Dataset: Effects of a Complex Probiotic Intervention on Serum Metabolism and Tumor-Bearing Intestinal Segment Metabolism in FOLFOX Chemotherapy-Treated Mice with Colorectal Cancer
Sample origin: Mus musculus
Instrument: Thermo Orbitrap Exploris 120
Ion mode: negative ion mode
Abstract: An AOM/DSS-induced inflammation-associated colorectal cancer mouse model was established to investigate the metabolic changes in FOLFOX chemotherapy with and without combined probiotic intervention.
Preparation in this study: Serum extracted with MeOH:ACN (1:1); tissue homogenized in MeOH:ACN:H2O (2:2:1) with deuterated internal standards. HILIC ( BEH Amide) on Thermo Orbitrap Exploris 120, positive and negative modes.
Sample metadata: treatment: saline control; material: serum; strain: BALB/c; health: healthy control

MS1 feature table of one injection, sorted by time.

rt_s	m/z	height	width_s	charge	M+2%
32	76.970	3.8e5	8	-	-
32	926.604	2.8e5	3	-	-
32	201.025	2.7e5	3	-	-
32	759.564	2.5e5	4	-	-
32	582.380	2.4e5	9	-	-
32	83.013	2.4e5	6	-	-
32	217.002	1.0e6	9	-	-
32	188.042	8.6e5	3	-	-
32	573.450	8.2e5	9	1	-
32	295.154	8.0e5	3	-	-
32	846.576	7.4e5	5	-	-
32	531.298	7.4e5	5	-	-
32	145.036	7.4e5	3	-	-
32	159.102	7.2e5	6	-	-
32	792.574	6.7e5	9	-	-
32	119.016	5.7e5	11	-	-
32	231.047	5.3e5	3	-	-
32	156.990	5.3e5	10	-	-
32	127.076	3.0e5	3	-	-
32	915.555	2.3e5	4	-	-
32	221.066	1.9e5	4	-	-
32	584.396	1.8e5	4	-	-
33	912.570	1.6e6	2	-	-
33	164.034	1.4e6	4	-	-
33	874.592	8.2e5	3	-	-
33	151.051	7.7e5	3	-	-
33	213.975	7.7e5	3	-	-
33	196.010	7.6e5	3	-	-
33	215.164	6.7e5	4	-	-
33	849.622	5.7e5	3	-	-
33	255.087	5.5e5	3	-	-
33	367.211	5.4e5	4	-	-
33	227.128	5.3e5	5	-	-
33	271.100	5.3e5	3	-	-
33	413.162	4.2e5	3	-	-
33	293.086	3.6e5	8	-	-
33	227.164	2.8e5	3	-	-
33	279.613	2.8e5	4	-	-
34	882.659	1.9e6	3	-	-
34	895.578	1.6e6	3	1	-
